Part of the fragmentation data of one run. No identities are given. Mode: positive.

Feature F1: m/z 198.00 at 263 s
82.67:25 94.41:29 113.70:26 120.95:54 138.96:69 156.96:100 174.97:73 175.00:31 176.97:33 176.99:31

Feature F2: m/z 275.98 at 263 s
101.95:23 112.26:21 139.04:21 140.91:21 183.89:23 198.93:100 234.95:60 250.93:21 252.97:22 253.98:21

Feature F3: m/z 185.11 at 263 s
106.96:66 124.98:41 133.98:100 134.48:57 140.01:33 140.99:42 142.98:76 144.48:34 154.96:36 156.97:35

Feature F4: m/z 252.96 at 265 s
102.73:33 108.07:28 148.82:27 198.93:100 216.94:38 218.94:28 231.94:26 234.95:44 247.12:28 252.99:26

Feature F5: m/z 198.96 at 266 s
79.01:16 120.96:21 129.87:15 137.05:17 138.95:37 140.96:39 156.96:100 157.97:24 174.98:31 176.98:23

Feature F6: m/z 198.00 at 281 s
83.09:28 122.95:54 130.74:36 138.96:100 143.73:31 145.96:30 152.17:29 156.97:63 158.97:45 176.98:51

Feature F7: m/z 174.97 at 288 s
49.12:47 97.96:47 116.93:49 131.57:42 133.98:96 138.95:91 152.96:49 156.96:100 157.95:41 174.97:77

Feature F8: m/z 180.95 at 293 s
82.82:52 105.86:54 113.96:55 116.84:57 132.77:52 133.98:100 134.94:54 141.45:50 157.08:49 170.96:64

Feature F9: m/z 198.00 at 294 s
97.08:20 120.95:34 122.95:34 138.95:27 138.96:40 156.96:41 157.96:27 158.97:26 174.97:100 176.98:28

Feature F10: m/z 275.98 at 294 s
83.27:35 134.94:41 169.24:35 187.42:32 198.93:89 198.96:31 216.95:43 218.94:33 234.95:100 248.95:34

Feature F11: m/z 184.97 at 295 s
97.95:33 106.97:31 124.97:36 125.48:35 133.98:100 140.98:34 142.98:34 145.99:37 156.95:31 170.99:35

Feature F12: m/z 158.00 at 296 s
78.80:22 115.97:26 116.93:16 117.52:19 120.96:23 133.98:100 134.97:16 142.99:29 152.95:19 154.98:16

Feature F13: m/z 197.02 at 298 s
55.94:34 122.95:37 123.33:37 138.95:43 156.96:55 174.98:100 175.05:35 175.97:34 176.98:71 197.07:35

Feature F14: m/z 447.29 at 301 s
232.99:23 278.92:20 339.89:23 345.34:21 362.83:22 365.51:22 366.88:20 387.85:21 414.83:20 447.29:100

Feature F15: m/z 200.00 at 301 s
101.96:25 114.94:24 120.94:25 122.95:35 132.94:28 138.96:24 156.96:28 174.98:100 176.98:44 190.94:23

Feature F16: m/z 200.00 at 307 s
68.01:20 110.93:18 122.95:35 129.18:28 138.96:60 140.96:52 156.96:43 170.97:19 174.97:100 176.98:30

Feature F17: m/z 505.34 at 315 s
148.45:24 254.15:20 255.80:22 350.87:20 352.85:25 383.88:20 387.19:20 436.78:18 484.10:22 505.33:100

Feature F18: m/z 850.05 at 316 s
120.22:48 315.95:56 529.25:65 541.90:40 614.73:50 642.84:44 690.54:38 723.16:38 807.99:100 809.00:62

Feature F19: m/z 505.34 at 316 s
164.92:16 170.27:16 274.90:17 376.87:17 378.87:16 382.83:18 410.85:18 444.81:24 452.81:19 505.34:100

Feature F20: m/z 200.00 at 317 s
59.29:30 67.53:24 79.84:34 90.62:27 116.55:28 138.95:40 140.96:34 156.96:100 174.97:51 176.98:63

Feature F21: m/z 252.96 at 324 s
118.94:32 120.96:32 122.08:37 149.07:34 174.98:37 176.94:32 198.94:43 216.96:32 234.95:100 239.93:32

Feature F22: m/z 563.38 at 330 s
132.03:29 174.07:29 219.01:25 241.04:32 368.96:28 390.86:28 451.33:25 482.93:24 491.91:24 563.38:100

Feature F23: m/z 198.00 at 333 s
46.37:31 116.93:32 122.95:55 128.00:32 138.95:53 156.96:47 156.98:33 158.97:100 169.08:33 174.97:79

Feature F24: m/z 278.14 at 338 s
116.93:34 134.94:57 180.92:37 198.93:78 201.08:37 216.95:51 230.93:38 234.95:100 236.95:50 252.96:56

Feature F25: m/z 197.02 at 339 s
134.95:23 138.95:63 138.97:30 139.16:27 140.95:24 156.96:100 157.96:30 158.97:36 174.97:67 176.97:25

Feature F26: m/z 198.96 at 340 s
66.08:38 128.95:33 138.95:77 156.96:100 157.97:33 160.97:37 174.97:79 176.98:48 177.01:36 184.95:36

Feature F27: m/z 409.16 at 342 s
101.08:5 131.03:5 171.04:4 185.01:5 260.94:6 289.10:16 319.31:4 340.30:5 362.09:5 409.16:100

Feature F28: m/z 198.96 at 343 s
54.95:31 104.05:30 122.94:26 138.95:100 152.95:33 156.96:89 158.97:31 168.93:33 174.98:62 176.98:64

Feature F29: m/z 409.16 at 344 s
105.07:13 144.02:11 145.74:13 239.18:12 245.86:13 278.96:15 280.84:11 289.10:14 310.92:12 409.16:100

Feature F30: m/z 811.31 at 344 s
194.81:20 222.17:20 263.78:17 425.13:100 426.15:28 427.14:24 582.77:19 611.21:17 661.32:17 784.66:20

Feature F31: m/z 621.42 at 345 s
408.01:22 409.15:30 409.21:17 410.16:17 434.04:20 456.84:21 466.94:18 481.13:20 540.27:18 621.41:100

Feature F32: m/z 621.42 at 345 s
141.06:21 397.94:19 409.17:16 447.29:16 478.80:17 546.77:19 563.44:16 589.16:17 621.42:100 621.49:24

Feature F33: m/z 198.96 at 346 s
61.30:27 111.08:27 132.90:28 134.94:26 138.95:26 140.96:30 157.96:39 168.96:28 174.97:100 176.98:39

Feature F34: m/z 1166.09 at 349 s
75.28:33 214.22:29 243.10:34 245.08:100 246.10:28 272.01:38 885.52:28 894.55:28 944.01:33 1014.26:31

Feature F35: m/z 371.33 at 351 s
59.36:20 259.07:20 260.35:21 260.91:26 268.26:100 269.26:42 300.40:22 300.90:25 320.87:21 336.88:22

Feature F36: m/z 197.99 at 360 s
62.20:23 120.95:24 125.84:25 138.97:29 140.96:26 156.96:28 158.97:100 174.97:39 176.98:26 194.92:24

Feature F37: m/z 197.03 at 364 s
76.44:64 138.73:51 138.95:54 151.00:70 156.96:97 158.95:62 174.98:100 175.97:83 176.97:61 176.99:49

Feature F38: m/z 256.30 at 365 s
107.05:24 119.96:26 139.00:23 163.12:22 180.91:23 181.83:26 185.93:23 195.91:24 234.95:35 256.30:100

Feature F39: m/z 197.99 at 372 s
63.18:29 116.98:52 122.03:29 123.08:28 140.95:46 145.03:30 149.06:30 156.96:30 158.96:62 174.97:100

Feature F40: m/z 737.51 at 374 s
63.46:34 395.83:25 435.19:28 445.15:30 469.28:26 547.12:25 558.17:33 576.75:28 654.68:25 737.50:100

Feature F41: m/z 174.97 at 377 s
77.05:39 106.06:43 106.99:44 138.96:85 140.96:43 143.99:38 156.60:41 156.97:100 169.92:55 174.97:45

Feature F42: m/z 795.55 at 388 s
200.94:33 203.07:23 353.39:24 383.04:22 591.21:19 622.43:24 623.23:21 661.83:20 770.75:20 795.55:100

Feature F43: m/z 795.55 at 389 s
239.13:22 313.19:26 373.27:22 378.84:19 523.77:24 535.78:28 553.38:26 558.91:24 575.72:20 795.55:100

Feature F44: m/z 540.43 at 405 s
147.01:24 196.58:25 215.18:25 216.84:23 283.26:100 283.31:22 310.98:22 340.32:80 341.32:32 464.00:22

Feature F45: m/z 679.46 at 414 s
288.34:47 289.15:46 337.11:47 377.13:46 495.33:48 547.79:43 640.46:47 676.37:78 677.55:86 679.47:100

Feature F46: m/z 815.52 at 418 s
51.46:19 254.15:15 271.97:13 490.72:15 527.73:18 551.51:15 583.78:15 729.39:24 756.70:16 815.51:100

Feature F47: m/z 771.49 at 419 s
126.96:14 142.06:16 226.95:37 523.27:16 555.78:15 572.86:14 586.76:13 745.49:14 771.49:100 771.60:15

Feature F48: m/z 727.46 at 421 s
99.09:12 287.15:9 375.26:10 464.26:10 641.36:15 676.30:9 704.30:10 724.47:12 725.40:12 727.46:100

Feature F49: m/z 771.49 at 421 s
147.06:34 158.97:27 226.96:29 359.18:29 435.20:30 540.75:34 557.29:29 561.81:28 685.35:31 771.48:100

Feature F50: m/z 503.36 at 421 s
136.05:29 138.81:26 237.12:25 272.57:30 283.21:31 342.83:24 385.28:24 460.69:24 503.31:25 503.35:100

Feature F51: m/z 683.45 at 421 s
48.44:31 201.08:29 201.11:29 212.96:28 243.12:28 406.22:30 513.82:32 537.10:33 683.43:100 683.60:47

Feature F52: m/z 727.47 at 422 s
99.24:16 164.09:15 180.93:15 243.12:14 246.10:14 276.17:15 287.16:15 360.21:14 588.10:13 727.46:100

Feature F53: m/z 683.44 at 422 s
199.09:6 209.11:7 227.13:7 243.12:7 318.17:7 440.33:8 529.22:7 597.33:9 608.31:8 683.43:100

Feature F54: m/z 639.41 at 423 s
96.79:24 185.88:25 215.10:28 279.13:29 280.10:23 289.13:23 421.29:26 508.48:24 554.31:32 639.40:100

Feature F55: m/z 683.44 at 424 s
85.82:12 151.15:13 156.08:14 158.97:14 509.43:12 557.30:12 568.26:13 578.75:15 683.43:100 683.68:13

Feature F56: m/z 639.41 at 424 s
155.07:14 201.10:11 214.11:16 215.09:15 259.11:11 553.29:24 567.32:14 639.41:100 639.47:12 639.51:13

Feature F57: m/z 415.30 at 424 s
193.09:20 235.13:21 267.66:20 301.13:19 337.12:25 352.90:28 369.35:29 399.25:22 415.22:23 415.30:100

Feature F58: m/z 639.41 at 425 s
93.81:12 167.94:13 220.07:11 248.91:11 249.11:12 392.19:15 553.30:15 554.29:26 639.25:12 639.40:100

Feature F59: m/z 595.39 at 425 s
139.07:17 215.09:16 351.29:16 416.88:16 459.22:17 509.27:18 510.26:26 517.41:15 595.38:100 595.46:22

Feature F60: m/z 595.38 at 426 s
171.06:18 183.10:10 226.91:11 244.12:11 329.24:9 338.19:10 391.15:9 592.33:10 595.38:100 595.49:11

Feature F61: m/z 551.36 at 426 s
111.04:9 149.04:9 158.97:11 223.10:11 284.86:11 331.17:10 345.21:11 447.26:11 465.27:15 551.36:100

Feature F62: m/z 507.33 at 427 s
57.07:49 111.05:30 309.87:33 370.90:31 379.07:33 386.32:30 446.29:32 449.29:42 505.23:37 507.33:100

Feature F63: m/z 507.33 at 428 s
141.06:12 166.87:11 199.10:12 207.14:12 238.12:12 247.12:11 329.66:14 421.20:17 505.30:12 507.33:100

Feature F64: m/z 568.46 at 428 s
102.09:74 186.12:29 223.09:26 311.30:60 325.75:27 328.22:25 368.35:100 369.35:67 568.35:30 568.45:35

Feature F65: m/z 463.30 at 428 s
63.73:26 120.07:27 169.01:27 230.72:26 238.15:26 317.18:27 365.15:27 389.19:32 461.35:29 463.30:100

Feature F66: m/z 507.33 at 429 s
142.06:10 171.06:13 188.07:9 243.12:9 261.13:12 381.17:9 392.85:9 421.22:13 472.26:9 507.33:100

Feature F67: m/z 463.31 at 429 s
156.10:10 199.09:22 303.23:10 313.72:10 320.75:13 365.98:10 382.10:10 457.57:10 463.24:11 463.30:100

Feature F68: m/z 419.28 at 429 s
82.01:10 88.39:11 109.10:8 120.93:16 171.08:8 175.07:12 240.91:11 280.91:12 417.18:13 419.28:100

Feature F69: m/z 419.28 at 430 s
142.06:5 166.95:7 171.06:6 200.09:5 209.13:5 280.89:5 333.17:13 417.24:6 419.27:100 419.33:8

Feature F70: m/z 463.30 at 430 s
156.08:11 171.06:6 215.09:10 218.10:7 296.60:7 337.16:13 377.18:7 378.19:6 419.46:7 463.30:100

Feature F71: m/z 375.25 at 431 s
82.24:12 140.96:10 141.66:10 209.18:14 250.16:14 275.80:16 298.70:12 311.28:11 360.88:10 375.25:100

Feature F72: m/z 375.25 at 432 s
154.11:15 249.05:16 249.10:15 289.17:16 310.22:16 335.30:15 373.22:16 375.01:18 375.18:15 375.25:100

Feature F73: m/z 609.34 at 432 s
208.60:31 261.15:30 304.89:30 311.11:28 357.21:28 371.16:32 439.18:31 578.81:30 607.39:28 609.34:100

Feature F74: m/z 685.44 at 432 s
236.97:73 279.19:69 331.22:93 345.24:76 375.25:100 391.30:74 420.81:79 641.53:87 661.76:79 685.42:70

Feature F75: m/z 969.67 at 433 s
204.35:36 502.81:36 536.87:41 606.07:31 647.21:31 694.73:40 699.76:34 937.42:38 969.65:100 969.73:71

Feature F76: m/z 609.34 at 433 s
207.11:19 238.07:17 311.77:18 355.22:16 420.84:16 420.87:23 480.74:18 508.37:17 607.04:20 609.34:100

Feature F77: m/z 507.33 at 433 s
123.08:32 144.99:32 171.06:33 218.08:32 227.02:43 245.06:35 275.07:42 287.08:36 374.16:35 507.33:100

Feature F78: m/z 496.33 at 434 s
158.24:28 158.96:47 187.92:27 193.58:21 226.94:20 283.62:21 359.16:30 463.78:21 493.29:20 496.33:100

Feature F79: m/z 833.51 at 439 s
158.96:34 226.95:56 283.02:100 359.14:27 418.79:27 511.40:29 551.50:32 712.20:29 775.71:27 777.66:28

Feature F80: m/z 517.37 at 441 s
123.05:29 128.95:26 160.97:29 193.07:26 207.15:29 235.13:26 362.32:28 411.03:26 517.00:29 517.38:100

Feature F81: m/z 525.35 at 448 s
110.70:29 129.09:22 223.64:25 323.25:23 338.18:21 342.87:27 349.27:21 449.29:29 460.41:28 525.34:100

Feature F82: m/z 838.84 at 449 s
226.95:100 227.95:27 236.93:26 294.94:37 362.91:47 389.22:35 393.90:30 432.16:27 482.98:36 638.72:25

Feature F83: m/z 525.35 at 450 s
109.10:43 222.90:35 296.83:38 321.23:38 322.86:47 422.86:39 457.29:37 467.35:38 489.32:44 525.35:100

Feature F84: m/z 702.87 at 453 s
153.09:21 158.96:34 159.97:23 226.95:100 240.92:21 431.79:22 643.41:26 674.68:27 682.52:21 702.75:20

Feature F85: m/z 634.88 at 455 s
73.89:22 112.02:24 184.89:30 223.09:26 224.91:26 226.95:100 227.95:25 235.06:21 449.27:26 634.92:23

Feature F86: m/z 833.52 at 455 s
55.42:49 174.93:42 226.95:61 283.02:100 288.92:36 399.20:45 491.23:46 608.75:40 700.55:48 767.59:39

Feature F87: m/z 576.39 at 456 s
164.10:57 196.67:52 223.13:63 240.93:56 314.89:68 371.17:71 375.32:58 461.27:73 463.19:59 576.37:100

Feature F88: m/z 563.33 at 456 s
66.58:33 91.07:28 158.97:100 217.35:24 226.96:42 288.13:22 309.22:27 560.45:23 561.37:22 563.38:72

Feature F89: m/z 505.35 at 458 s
52.10:19 67.25:17 188.13:19 235.16:24 264.17:19 371.16:28 371.19:19 415.40:19 480.14:24 505.34:100

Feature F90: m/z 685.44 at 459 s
65.14:35 226.95:32 273.18:28 291.15:30 303.86:32 319.19:31 373.30:29 549.14:28 626.86:28 685.43:100

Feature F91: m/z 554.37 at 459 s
226.96:46 279.12:48 304.92:41 398.21:47 405.22:43 440.86:40 552.04:45 554.14:51 554.35:100 554.38:65

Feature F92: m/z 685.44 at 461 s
199.09:27 221.12:28 226.95:35 433.31:38 434.91:28 496.28:28 650.40:28 669.51:27 683.18:33 685.43:100

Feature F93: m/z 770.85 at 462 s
158.96:44 226.95:100 226.98:23 238.11:20 261.13:20 294.94:29 303.11:23 362.92:38 382.87:26 731.89:21

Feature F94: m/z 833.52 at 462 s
158.96:65 173.09:33 226.95:100 283.01:32 362.92:56 396.18:30 422.87:39 423.96:38 551.49:36 565.13:30

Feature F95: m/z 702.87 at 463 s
71.17:23 90.99:31 138.74:23 158.96:31 226.95:100 227.95:24 297.03:23 305.22:25 434.88:25 455.21:24

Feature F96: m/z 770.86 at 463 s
72.24:34 104.67:40 132.62:35 158.96:38 226.95:100 294.93:58 362.93:54 376.24:44 435.22:39 770.55:36

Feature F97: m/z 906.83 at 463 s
108.08:39 158.96:41 226.95:100 280.89:35 343.14:44 362.93:47 369.23:36 427.26:38 702.41:36 841.57:35

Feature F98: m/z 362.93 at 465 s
158.96:12 226.96:100 239.85:36 243.28:42 251.13:34 293.16:43 361.24:38

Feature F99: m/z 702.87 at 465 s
102.07:19 151.15:20 158.96:52 226.95:100 283.12:17 351.22:17 371.16:17 384.80:18 499.30:16 671.44:17

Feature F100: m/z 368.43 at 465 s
111.81:9 113.06:12 114.98:12 122.21:16 149.15:12 203.07:11 237.11:12 270.95:8 301.16:8 368.43:100

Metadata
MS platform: maXis
Sample: run type: blank
Project: ICBG Stuffs Upload
Repository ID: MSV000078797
